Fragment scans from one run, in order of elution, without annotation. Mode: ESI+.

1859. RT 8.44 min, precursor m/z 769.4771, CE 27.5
other peaks, 0-15%:
86.096 118.084 167.992 185.077 735.823
main peaks, 15-100%:
91.952 146.982 184.074 645.480

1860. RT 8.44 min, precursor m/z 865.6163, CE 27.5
main peaks, 15-100%:
63.997 91.948 91.954 124.949 160.197 184.074 238.874 577.092 587.206

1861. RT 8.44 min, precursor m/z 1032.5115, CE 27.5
main peaks, 15-100%:
86.097 87.959 91.953 98.985 158.067 242.061 301.784 332.989 389.303 623.501 645.486 769.474 828.552

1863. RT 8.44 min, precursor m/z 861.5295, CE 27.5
main peaks, 15-100%:
90.960 91.951 423.713 542.490 609.068 666.479

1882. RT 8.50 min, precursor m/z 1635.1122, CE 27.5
other peaks, 0-15%:
184.073 198.090 441.238 513.238 514.243 623.505 624.510 646.379 647.493 770.630 829.557
main peaks, 15-100%:
146.982 645.487 646.490 769.480 770.483 828.554

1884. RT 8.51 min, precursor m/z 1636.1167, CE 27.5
other peaks, 0-15%:
171.761 184.074 198.089 205.195 404.072 441.237 513.242 514.242 623.510 624.507 625.510 645.397 646.376 646.400 648.493 666.479 671.506 771.489 828.555 830.561 1269.953
main peaks, 15-100%:
146.982 645.488 646.490 647.494 769.479 770.483 829.559

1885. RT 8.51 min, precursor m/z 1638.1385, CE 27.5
other peaks, 0-15%:
125.000 146.982 185.078 198.090 645.485 646.491 647.496 648.503 649.511 769.485 770.493 771.496 806.578 828.554 829.565 832.588
main peaks, 15-100%:
184.074

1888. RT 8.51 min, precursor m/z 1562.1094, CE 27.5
other peaks, 0-15%:
146.982 149.245 150.605 170.857 171.794 172.866 194.232 234.800 284.947 569.887 645.489 646.494 666.484 768.607 1020.498 1057.149 1232.259
main peaks, 15-100%:
184.074

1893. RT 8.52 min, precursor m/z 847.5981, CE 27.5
main peaks, 15-100%:
86.097 91.953 171.941 191.174 469.571 676.689 798.548

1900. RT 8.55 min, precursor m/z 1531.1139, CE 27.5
other peaks, 0-15%:
193.059 198.090 280.676 502.495 623.502 629.593 666.378 758.287 828.556 1171.551
main peaks, 15-100%:
146.982 542.492 645.487 666.485 725.559 769.479

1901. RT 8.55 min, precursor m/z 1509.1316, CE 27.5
other peaks, 0-15%:
104.107 125.000 565.088 806.562
main peaks, 15-100%:
184.074

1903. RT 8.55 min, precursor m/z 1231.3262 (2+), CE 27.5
other peaks, 0-15%:
197.547 222.167 272.040 301.455 449.639 513.237 577.569 578.580 595.109 623.508 624.505 684.895 701.557 760.629 770.485 829.552 906.043 1214.992 1301.281 1964.701 2190.697
main peaks, 15-100%:
645.487 646.490 769.480 828.553

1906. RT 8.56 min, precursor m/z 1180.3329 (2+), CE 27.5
other peaks, 0-15%:
166.118 207.161 223.111 262.310 290.062 374.119 447.481 543.497 623.506 708.734 760.637 1018.336 1376.826 1536.192
main peaks, 15-100%:
542.493 577.568 645.488 646.488 666.485 667.490 701.558 725.560 769.478 770.487 828.552 829.560

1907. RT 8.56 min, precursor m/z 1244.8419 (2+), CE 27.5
other peaks, 0-15%:
172.831 266.147 283.810 315.013 396.953 577.569 623.503 666.487 701.555 760.637 796.501 829.561 1161.377 1531.936 2185.075
main peaks, 15-100%:
645.488 646.492 671.501 672.508 769.480 770.484 795.500 828.547 854.575

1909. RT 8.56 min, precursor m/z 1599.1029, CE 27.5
other peaks, 0-15%:
122.867 150.839
main peaks, 15-100%:
146.982 156.492 184.073 188.471 353.967 406.775 415.268 454.482 542.494 577.569 645.489 666.486 725.563 769.480 828.569 960.175 980.538 1400.842

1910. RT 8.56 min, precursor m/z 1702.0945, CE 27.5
other peaks, 0-15%:
121.210 130.936 146.676 146.982 156.245 163.360 165.559 195.896 213.135 275.571 316.703 381.122 450.337 514.987 701.561 1073.694
main peaks, 15-100%:
645.485 646.491 769.481 770.487 828.553 829.565

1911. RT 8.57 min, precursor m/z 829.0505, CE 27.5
other peaks, 0-15%:
61.930 66.056 67.055 71.086 83.086 85.102 91.055 91.951 93.070 95.086 109.102 308.697 322.770 441.239 577.567 645.379 646.493 701.554 769.483
main peaks, 15-100%:
86.097 146.982 623.505 645.488

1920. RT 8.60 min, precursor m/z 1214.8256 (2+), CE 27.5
main peaks, 15-100%:
221.400 334.638 542.491 543.496 577.567 645.494 646.494 666.490 701.562 725.561 760.627 761.630 828.555

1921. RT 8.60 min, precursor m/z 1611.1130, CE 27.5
main peaks, 15-100%:
146.982 184.074 359.484 399.403 485.056 577.566 622.491 645.489 646.489 671.512 702.556 769.484 920.549

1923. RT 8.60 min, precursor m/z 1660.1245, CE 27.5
other peaks, 0-15%:
139.734 146.991 181.842 182.267 198.089 224.648 393.795 623.503 650.521 701.563 829.563 854.577 855.577 862.753 1228.361
main peaks, 15-100%:
146.982 577.565 645.486 646.490 671.505 672.507 769.488 770.495 795.494 796.501 828.555

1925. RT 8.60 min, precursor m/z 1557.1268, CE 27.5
other peaks, 0-15%:
133.297 158.329 388.958 510.927
main peaks, 15-100%:
146.982 184.073 397.159 542.496 577.566 592.946 645.499 666.480 671.506 701.566 725.560 760.643 854.579

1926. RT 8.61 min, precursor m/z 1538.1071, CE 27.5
other peaks, 0-15%:
109.421 146.982 149.972 184.098 185.077 222.832 386.815 577.559 1307.175
main peaks, 15-100%:
184.074

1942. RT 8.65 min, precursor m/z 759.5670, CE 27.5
other peaks, 0-15%:
57.921 64.062 91.952 121.037 132.129 166.826 185.077 186.078 195.069 472.977 675.922 684.269
main peaks, 15-100%:
86.097 146.982 184.074 576.559 700.550

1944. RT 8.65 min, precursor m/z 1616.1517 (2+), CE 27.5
main peaks, 15-100%:
243.293 332.924 337.272 363.910 398.490 577.562 578.565 671.510 701.561 785.650 890.950 1661.982 1883.245 3145.712

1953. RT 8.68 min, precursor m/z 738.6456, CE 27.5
other peaks, 0-15%:
86.097 104.107 125.000
main peaks, 15-100%:
184.074

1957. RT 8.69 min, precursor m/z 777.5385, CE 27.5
other peaks, 0-15%:
75.978 107.960 120.999 132.878 185.078 192.063 195.069 384.815 718.532
main peaks, 15-100%:
86.097 91.949 120.967 162.957 184.074 207.999 570.550

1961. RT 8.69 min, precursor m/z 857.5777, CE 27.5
main peaks, 15-100%:
86.097 91.949 91.955 98.999 130.067 146.983 184.074 340.057 373.385 673.510 674.515 783.753

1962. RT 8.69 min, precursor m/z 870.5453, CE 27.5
main peaks, 15-100%:
66.062 86.097 89.872 91.949 91.955 106.068 162.956 279.989 864.714

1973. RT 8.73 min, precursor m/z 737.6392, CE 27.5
other peaks, 0-15%:
60.081 86.097 125.000
main peaks, 15-100%:
184.074

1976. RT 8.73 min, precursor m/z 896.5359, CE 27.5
other peaks, 0-15%:
91.950 225.901 283.020 457.242 623.502 746.730 760.625 828.547
main peaks, 15-100%:
86.097 146.982 577.567 645.486 701.554 769.479

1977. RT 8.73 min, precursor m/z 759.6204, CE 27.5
other peaks, 0-15%:
86.097 125.000 146.982 185.078 576.558 700.551
main peaks, 15-100%:
184.074

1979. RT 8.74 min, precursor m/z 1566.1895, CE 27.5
other peaks, 0-15%:
108.101 145.105 198.089 231.847 232.479 244.537 395.853
main peaks, 15-100%:
146.982 184.074 348.963 477.131 488.090 577.564 578.570 645.487 646.495 701.555 702.565 706.412 760.643 761.633 899.578 1158.374 1264.704

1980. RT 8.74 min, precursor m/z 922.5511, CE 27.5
other peaks, 0-15%:
83.039 375.252 649.523 843.682 854.570
main peaks, 15-100%:
86.097 91.953 146.982 671.503 795.491

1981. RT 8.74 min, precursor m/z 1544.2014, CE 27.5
other peaks, 0-15%:
132.513 133.079 147.985 241.806 308.054 333.707 371.605 387.804 578.482 592.886 703.578
main peaks, 15-100%:
146.982 184.074 577.569 578.574 579.576 621.492 622.497 701.560 702.566

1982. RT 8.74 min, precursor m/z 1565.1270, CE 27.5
other peaks, 0-15%:
125.000 135.098 146.981 172.096 185.077 193.784 198.560 262.444 438.911 440.005 577.563 701.567 758.361 851.883 1121.278 1357.084
main peaks, 15-100%:
184.074

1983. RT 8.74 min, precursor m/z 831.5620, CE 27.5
other peaks, 0-15%:
89.045 99.138 132.146 137.839 138.070 286.334 327.697 428.445 449.692 512.197 789.563
main peaks, 15-100%:
86.097 91.952 146.982 184.074 648.506

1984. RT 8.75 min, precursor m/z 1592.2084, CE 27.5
other peaks, 0-15%:
125.249
main peaks, 15-100%:
138.707 146.982 158.554 181.118 184.073 192.040 237.954 245.867 295.158 307.180 418.347 577.567 671.502 701.559

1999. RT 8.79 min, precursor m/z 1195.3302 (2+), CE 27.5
other peaks, 0-15%:
198.089 313.275 489.240 599.508 600.509 623.496 746.483 747.482 805.556 1481.501
main peaks, 15-100%:
621.487 622.491 745.480 804.554

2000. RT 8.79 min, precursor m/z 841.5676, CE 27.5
main peaks, 15-100%:
62.981 91.953 184.074 329.355 336.681 454.724

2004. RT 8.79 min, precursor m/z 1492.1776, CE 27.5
other peaks, 0-15%:
130.880 1336.400
main peaks, 15-100%:
184.074 185.077 577.561 692.699 701.550

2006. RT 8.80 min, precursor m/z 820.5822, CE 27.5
other peaks, 0-15%:
65.031 91.952 221.172 222.014 359.933 462.801 744.706 761.445 813.537
main peaks, 15-100%:
86.097 162.956 184.074

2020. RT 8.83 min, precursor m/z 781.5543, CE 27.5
other peaks, 0-15%:
60.081 86.097 91.949 125.000 146.982 576.509 598.490
main peaks, 15-100%:
184.074

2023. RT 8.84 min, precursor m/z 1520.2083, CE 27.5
other peaks, 0-15%:
113.760 125.001 157.276 164.779 185.077 211.399 298.542 326.615 340.625 421.757
main peaks, 15-100%:
184.074

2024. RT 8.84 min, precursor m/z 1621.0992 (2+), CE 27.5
other peaks, 0-15%:
234.303 545.276 600.502 709.473
main peaks, 15-100%:
621.488 622.487 745.480 746.486 804.552 805.552

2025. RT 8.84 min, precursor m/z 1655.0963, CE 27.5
other peaks, 0-15%:
116.360 116.647 119.324 142.374 167.876 264.651 418.824 866.857
main peaks, 15-100%:
146.982 184.073 621.489 622.488 745.476 746.484 804.554 805.560

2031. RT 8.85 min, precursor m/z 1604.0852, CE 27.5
other peaks, 0-15%:
135.707
main peaks, 15-100%:
146.982 166.629 184.074 301.015 340.425 428.124 621.485 804.557 1115.635

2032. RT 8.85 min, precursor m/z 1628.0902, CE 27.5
other peaks, 0-15%:
112.172 114.012 124.131 126.358 139.332 139.440 163.692 179.975 182.582
main peaks, 15-100%:
146.981 184.073 315.635 404.844 432.341 607.200 621.489 622.493 745.483 804.555

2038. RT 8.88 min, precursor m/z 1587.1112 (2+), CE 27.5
other peaks, 0-15%:
313.273 441.238 489.239 599.505 600.508 623.494 747.482 796.595 797.592 806.552 1587.127
main peaks, 15-100%:
621.487 622.490 745.480 746.484 804.554 805.557

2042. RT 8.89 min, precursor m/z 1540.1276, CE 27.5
other peaks, 0-15%:
125.000 185.077 198.090 782.564
main peaks, 15-100%:
184.074

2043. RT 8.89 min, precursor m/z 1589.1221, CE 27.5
other peaks, 0-15%:
124.999 146.982 185.076 198.090 313.275 478.333 526.332 599.510 600.512 601.511 624.496 647.500 648.508 745.482 746.482 747.489 748.500 771.497 782.574 804.551 805.558 806.560 807.569 831.584
main peaks, 15-100%:
184.074 621.487 622.490 623.495

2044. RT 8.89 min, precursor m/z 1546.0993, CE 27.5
other peaks, 0-15%:
195.945 199.682 217.109 305.922 313.275 351.529 441.238 489.242 599.505 605.657 622.496 1316.610
main peaks, 15-100%:
146.982 184.074 621.487 745.479 804.553

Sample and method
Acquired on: Thermo Q Exactive Orbitrap
Study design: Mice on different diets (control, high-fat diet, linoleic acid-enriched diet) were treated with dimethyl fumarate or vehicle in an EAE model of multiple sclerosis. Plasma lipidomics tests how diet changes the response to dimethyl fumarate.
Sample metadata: run type: pooled QC; material: Blood (plasma); chromatography: Reversed phase; Thermo Acclaim C30 (150 x 2.1mm,3um)
Data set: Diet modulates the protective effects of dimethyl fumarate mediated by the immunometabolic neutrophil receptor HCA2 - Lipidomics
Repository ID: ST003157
